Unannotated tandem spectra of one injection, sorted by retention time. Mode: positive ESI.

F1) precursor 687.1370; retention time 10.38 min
masses = { 687.1370,685.4346,305.8733,685.1478,447.2926,621.4131,505.3352,679.4583,267.1797,389.2507,186.1228,496.3269,467.3105,81.0313 };
heights = { 1.000,0.509,0.042,0.041,0.031,0.027,0.026,0.026,0.025,0.024,0.023,0.022,0.020,0.019 };

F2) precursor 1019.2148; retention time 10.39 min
masses = { 1019.2095,1017.6852,1016.7329,1016.2319,1017.2415,447.2945,853.5953,737.4990,679.4637,1015.7010,563.3682,621.4163,795.5386,117.0885 };
heights = { 1.000,0.132,0.110,0.090,0.067,0.034,0.027,0.026,0.025,0.024,0.021,0.019,0.018,0.017 };

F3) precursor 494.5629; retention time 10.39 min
masses = { 494.5649,492.5419,158.9617,409.0230,492.3069,132.9880,365.4288,203.1225,90.9663,467.8293,209.0714,258.8333,270.3164,226.9450 };
heights = { 1.000,0.015,0.013,0.011,0.011,0.010,0.010,0.010,0.009,0.009,0.009,0.008,0.008,0.007 };

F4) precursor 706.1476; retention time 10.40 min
masses = { 365.1364,706.1544,366.1389,686.8112,704.4967,687.1378,687.4782,704.1534,703.8149,117.0919,438.2878,702.4728,81.0308,115.0739 };
heights = { 1.000,0.439,0.187,0.172,0.111,0.108,0.096,0.071,0.066,0.055,0.052,0.047,0.039,0.036 };

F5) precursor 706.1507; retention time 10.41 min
masses = { 365.1368,706.1494,366.1384,687.1328,686.8066,704.4885,703.8157,117.0912,87.0453,337.1045,704.1491,704.4424,619.4097,687.7990 };
heights = { 1.000,0.584,0.182,0.159,0.090,0.078,0.077,0.067,0.066,0.057,0.047,0.039,0.038,0.038 };

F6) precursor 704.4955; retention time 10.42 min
masses = { 365.1367,686.8068,704.4897,87.0451,117.0888,291.2168,305.8755,366.1376,687.1273,702.4935,81.0306,383.2648,337.1003,700.9799 };
heights = { 1.000,0.111,0.098,0.091,0.060,0.057,0.054,0.050,0.049,0.048,0.046,0.045,0.041,0.041 };

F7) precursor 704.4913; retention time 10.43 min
masses = { 365.1359,366.1371,704.4841,87.0442,215.1412,175.1289,686.8056,699.1539,597.4003,360.2480,646.9427,687.1369,117.0931,389.2431 };
heights = { 1.000,0.264,0.173,0.129,0.074,0.065,0.065,0.060,0.058,0.054,0.054,0.052,0.050,0.049 };

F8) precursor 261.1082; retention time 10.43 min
masses = { 261.1114,90.9744,256.8865,192.8739,177.1411,137.0972 };
heights = { 1.000,0.110,0.079,0.061,0.055,0.039 };

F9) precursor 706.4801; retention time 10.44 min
masses = { 706.4798,365.1368,704.4792,366.1378,87.0448,686.8051,704.1572,117.0886,704.8326,267.1763,703.8148,81.0314,687.1322,687.4757 };
heights = { 1.000,0.888,0.222,0.222,0.153,0.140,0.113,0.100,0.100,0.099,0.084,0.078,0.075,0.073 };

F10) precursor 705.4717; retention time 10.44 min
masses = { 365.1348,705.4723,703.8134,366.1385,87.0429,117.0900,99.0799,678.4465,687.1410,233.1750,305.8756,215.1472,267.1791,686.8176 };
heights = { 1.000,0.891,0.199,0.166,0.141,0.116,0.095,0.068,0.068,0.065,0.064,0.061,0.060,0.059 };

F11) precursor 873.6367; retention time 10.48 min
masses = { 559.5190,560.5193,870.6118,561.5314,871.1227,87.0446,337.0977 };
heights = { 1.000,0.327,0.112,0.060,0.056,0.049,0.045 };

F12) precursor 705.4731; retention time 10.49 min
masses = { 705.4683,365.1365,117.0921,703.8178,267.1803,325.2231,438.2903,87.0425,81.0288,366.1463,175.1325,686.7894,185.1148,145.0849 };
heights = { 1.000,0.635,0.135,0.129,0.083,0.067,0.065,0.064,0.059,0.057,0.056,0.051,0.050,0.049 };

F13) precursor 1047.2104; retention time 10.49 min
masses = { 1047.2104,1044.7257,1044.2263,1045.2410,1024.2037,87.0448,1023.7113,1024.7062,621.4160,738.5153,1044.1534,679.4622,81.0297,158.9660 };
heights = { 1.000,0.283,0.220,0.208,0.079,0.073,0.066,0.060,0.051,0.042,0.041,0.039,0.038,0.034 };

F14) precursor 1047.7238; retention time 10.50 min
masses = { 1047.7234,1045.2394,1044.2327,1045.7570,87.0435,1044.7330,1023.6880,1024.2101,911.6337,117.0928,737.5107,1024.6971,621.4188,261.1710 };
heights = { 1.000,0.163,0.158,0.152,0.141,0.111,0.074,0.052,0.032,0.030,0.028,0.028,0.026,0.024 };

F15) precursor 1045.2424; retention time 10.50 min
masses = { 1045.2417,87.0448,1024.7133,1041.7356,115.0725,1043.2695,81.0317,255.1577,1024.1948,1042.7480,1010.6992,117.0917,226.9519,1023.6974 };
heights = { 1.000,0.331,0.328,0.314,0.230,0.200,0.176,0.176,0.155,0.155,0.152,0.149,0.146,0.146 };

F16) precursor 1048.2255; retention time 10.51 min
masses = { 1048.2290,1046.7070,1044.7294,1045.2416,1045.7494,1044.2297,1046.2522,1023.6984,87.0428,1046.6234,1024.6997,203.1246 };
heights = { 1.000,0.782,0.189,0.165,0.148,0.129,0.114,0.054,0.047,0.046,0.029,0.024 };

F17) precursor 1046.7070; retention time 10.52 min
masses = { 1046.7078,1044.7283,1044.2369,1024.2009,87.0432,117.0926,115.0744,737.5048,99.0795,233.1798,1042.1768,559.5247,1045.0570,563.3718 };
heights = { 1.000,0.165,0.146,0.098,0.095,0.064,0.060,0.059,0.045,0.041,0.037,0.036,0.035,0.034 };

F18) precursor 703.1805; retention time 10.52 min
masses = { 365.1361,117.0901,699.9806,447.2932,175.1333,99.0801,699.4818,305.8710,87.0430,273.1889,267.1746,438.2878,247.8353,302.2116 };
heights = { 1.000,0.421,0.350,0.321,0.312,0.271,0.257,0.224,0.199,0.182,0.178,0.178,0.165,0.165 };

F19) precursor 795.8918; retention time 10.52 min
masses = { 793.4933,467.3113,496.3270,175.1337,447.3053,438.2894,267.1785,525.3499,117.0889,247.8318,496.8344,363.9188,305.8788,563.3784 };
heights = { 1.000,0.647,0.573,0.504,0.483,0.475,0.456,0.435,0.424,0.419,0.401,0.395,0.393,0.393 };

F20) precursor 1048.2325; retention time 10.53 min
masses = { 1048.2316,1046.7091,1045.2485,1045.7570,1044.7314,1044.2284,87.0439,1046.2609,1046.2264,1023.6909,1024.2056,853.6063,795.5461,99.0809 };
heights = { 1.000,0.480,0.178,0.177,0.148,0.093,0.086,0.068,0.055,0.042,0.026,0.022,0.020,0.019 };

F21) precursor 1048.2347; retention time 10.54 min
masses = { 1048.2334,1046.7075,1045.7543,1045.2544,1044.7313,1046.2568,1044.2294,87.0432,795.5495,679.4596,1024.2031,737.5088,1046.1232,505.3369 };
heights = { 1.000,0.447,0.196,0.175,0.125,0.085,0.082,0.043,0.026,0.019,0.019,0.018,0.017,0.017 };

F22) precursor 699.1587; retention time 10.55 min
masses = { 87.0442,409.2635,679.4626,696.4689,696.8008,273.1862,447.2989,467.3054,505.3349,305.8680,525.3477,267.1776,380.2505,695.4778 };
heights = { 1.000,0.854,0.649,0.571,0.545,0.471,0.471,0.458,0.448,0.425,0.419,0.415,0.412,0.399 };

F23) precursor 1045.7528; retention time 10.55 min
masses = { 1045.7448,1044.2330,87.0435,679.4697,1023.7005,795.5629,1024.2102,1043.2522,1041.7677,447.2943,994.6719,175.1370,1024.7067,81.0332 };
heights = { 1.000,0.504,0.472,0.326,0.184,0.173,0.157,0.157,0.151,0.144,0.144,0.139,0.139,0.130 };

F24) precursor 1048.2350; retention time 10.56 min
masses = { 1048.2314,1046.7075,1045.7537,1044.7317,1045.2534,1046.2603,1044.2302,117.0891,87.0467,679.4659,737.5013,796.5528,853.5930,1045.6572 };
heights = { 1.000,0.347,0.193,0.159,0.145,0.100,0.093,0.024,0.023,0.021,0.021,0.020,0.018,0.017 };

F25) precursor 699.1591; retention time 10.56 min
masses = { 117.0909,247.8318,467.3119,563.3806,244.1673,157.1208,438.2867,409.2645,267.1770,99.0805,679.4604,696.4776,505.3416,695.7265 };
heights = { 1.000,0.975,0.902,0.822,0.800,0.771,0.762,0.757,0.741,0.728,0.673,0.673,0.660,0.656 };

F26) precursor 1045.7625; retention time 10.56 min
masses = { 1044.2428,737.5000,87.0431,1024.2139,795.5591,175.1330,505.3357,99.0803,796.5431,1023.7275,447.2893,1043.2460,389.2533,679.4699 };
heights = { 1.000,0.596,0.555,0.510,0.494,0.429,0.400,0.351,0.335,0.298,0.294,0.290,0.269,0.265 };

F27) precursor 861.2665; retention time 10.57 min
masses = { 861.2655,859.6224,859.2802,803.5570,803.2220,802.8908,857.6655,706.4713,853.5739,383.2732,854.2680,371.2436,117.0901,505.3404 };
heights = { 1.000,0.256,0.190,0.179,0.148,0.122,0.122,0.093,0.079,0.073,0.072,0.070,0.066,0.064 };

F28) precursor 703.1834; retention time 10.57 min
masses = { 365.1370,117.0910,447.2953,325.2193,99.0810,438.2882,175.1338,621.4214,273.1861,563.3829,505.3367,267.1798,699.9835,186.1246 };
heights = { 1.000,0.955,0.826,0.781,0.747,0.680,0.633,0.633,0.616,0.587,0.568,0.559,0.536,0.528 };

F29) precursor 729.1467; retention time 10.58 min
masses = { 685.4374,686.4389,706.4874,706.1448,727.4752,706.8202,725.8337,687.4432,707.1611,725.4973,707.4935,87.0428,705.7934,726.0322 };
heights = { 1.000,0.571,0.535,0.458,0.372,0.338,0.248,0.181,0.181,0.165,0.104,0.102,0.101,0.096 };

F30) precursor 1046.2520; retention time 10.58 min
masses = { 1046.2483,1044.2151,1044.7279,737.5039,795.5414,87.0439,1042.7594,563.3840,738.5125,117.0900,505.3363,621.4108,447.2892,1009.0136 };
heights = { 1.000,0.892,0.693,0.623,0.485,0.476,0.437,0.420,0.407,0.394,0.394,0.394,0.381,0.316 };

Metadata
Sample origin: Homo sapiens
Instrument: maXis
Preparation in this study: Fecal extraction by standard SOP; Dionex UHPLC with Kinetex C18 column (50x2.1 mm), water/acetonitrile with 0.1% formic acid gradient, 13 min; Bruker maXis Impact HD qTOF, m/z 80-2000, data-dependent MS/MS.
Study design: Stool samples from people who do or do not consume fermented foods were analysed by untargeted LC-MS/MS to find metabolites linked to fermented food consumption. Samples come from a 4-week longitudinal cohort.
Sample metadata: material: feces
Title: Danone fermentation study
